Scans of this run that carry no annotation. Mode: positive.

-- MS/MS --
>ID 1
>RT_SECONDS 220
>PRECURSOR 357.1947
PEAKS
107.9402, 3
131.0615, 4
144.9666, 5
145.0771, 3
175.0874, 3
197.1120, 4
230.0740, 3
250.9179, 4
277.9502, 4
355.1797, 47
355.2160, 24
357.1945, 100

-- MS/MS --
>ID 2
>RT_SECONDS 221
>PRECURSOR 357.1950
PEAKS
98.9576, 2
220.9176, 4
236.9104, 2
244.0862, 2
288.9060, 2
341.1949, 2
355.1807, 44
355.2173, 11
357.1954, 100

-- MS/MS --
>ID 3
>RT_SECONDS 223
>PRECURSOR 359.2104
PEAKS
143.0567, 1
145.0744, 1
147.0933, 1
149.0710, 1
159.0934, 1
160.9059, 1
169.0848, 1
219.1288, 1
232.9118, 1
244.9111, 1
251.0705, 1
315.1487, 1
339.1770, 1
341.1964, 3
357.1947, 39
359.2109, 100

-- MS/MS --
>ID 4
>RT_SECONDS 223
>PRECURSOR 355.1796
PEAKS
215.0896, 2
240.9222, 1
250.9244, 3
255.2035, 3
315.8889, 1
353.1615, 6
355.1790, 100

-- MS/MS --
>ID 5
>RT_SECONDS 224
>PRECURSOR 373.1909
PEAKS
105.0376, 9
176.0536, 7
188.0218, 9
189.0733, 8
229.0677, 10
229.1041, 14
257.1038, 29
258.1053, 17
259.1223, 9
271.1177, 12
285.1328, 14
313.1284, 72
313.1636, 12
314.1308, 15
315.1409, 7
327.1453, 100
328.1518, 19
341.1623, 34
355.1791, 15
356.1893, 11
371.1756, 75
373.1921, 74

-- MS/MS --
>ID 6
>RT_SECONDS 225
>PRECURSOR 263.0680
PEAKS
84.9253, 14
98.9534, 17
101.9546, 5
116.9698, 9
132.0198, 12
133.0144, 5
134.9819, 11
144.9671, 53
162.9794, 24
175.9761, 6
180.9905, 9
182.9598, 9
190.0460, 6
200.9719, 9
206.0619, 11
207.0677, 5
218.0620, 5
219.0762, 9
234.0600, 9
235.0681, 28
236.0734, 6
263.0667, 100

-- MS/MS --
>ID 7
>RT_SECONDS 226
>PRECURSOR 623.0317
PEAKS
269.9261, 3
289.9319, 5
290.9160, 3
331.9438, 8
333.9402, 3
351.9507, 6
393.9637, 15
413.9713, 11
415.9669, 9
455.9833, 14
457.9789, 5
475.9897, 16
477.9854, 29
540.0043, 77
541.0067, 8
558.0140, 25
623.0317, 100

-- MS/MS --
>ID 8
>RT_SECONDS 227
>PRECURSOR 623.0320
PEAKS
269.9232, 5
289.9308, 7
290.9144, 4
311.9365, 4
329.9467, 4
331.9447, 10
351.9507, 7
353.9479, 4
373.9572, 4
393.9646, 18
413.9700, 11
415.9672, 12
455.9836, 13
457.9788, 5
475.9901, 18
477.9863, 33
478.9846, 4
540.0042, 84
541.0076, 11
558.0153, 27
623.0317, 100

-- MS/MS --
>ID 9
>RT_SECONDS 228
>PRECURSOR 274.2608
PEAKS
84.9258, 5
88.0410, 5
102.0626, 7
106.0554, 8
116.9686, 3
140.8924, 2
141.0019, 3
158.9052, 4
170.9186, 2
176.9150, 3
192.9234, 2
210.9318, 2
254.2350, 3
256.2476, 20
274.2607, 100

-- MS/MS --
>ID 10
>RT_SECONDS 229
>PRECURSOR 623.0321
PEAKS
289.9323, 5
291.9281, 4
331.9440, 10
351.9525, 7
353.9476, 4
373.9564, 3
393.9634, 19
413.9707, 10
415.9673, 12
455.9838, 14
457.9803, 5
475.9901, 17
477.9852, 30
540.0040, 78
541.0063, 10
558.0140, 25
623.0320, 100

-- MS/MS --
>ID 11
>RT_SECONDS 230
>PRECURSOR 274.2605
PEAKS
70.0267, 4
84.9259, 3
88.0428, 14
89.0430, 2
93.0378, 2
102.0591, 5
106.0572, 10
107.0558, 2
116.9668, 2
158.9049, 4
212.2226, 2
214.8854, 2
230.2313, 2
250.9212, 3
256.2516, 23
257.2527, 2
274.2603, 100

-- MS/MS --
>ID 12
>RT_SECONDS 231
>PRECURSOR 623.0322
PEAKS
289.9323, 5
329.9487, 3
331.9441, 10
333.9387, 4
351.9510, 7
353.9465, 4
393.9645, 18
413.9698, 12
415.9653, 13
455.9829, 15
457.9768, 5
475.9886, 18
477.9847, 32
478.9886, 5
540.0043, 81
541.0070, 10
558.0148, 29
559.0170, 4
623.0323, 100

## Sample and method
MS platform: maXis
Run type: standard
Project: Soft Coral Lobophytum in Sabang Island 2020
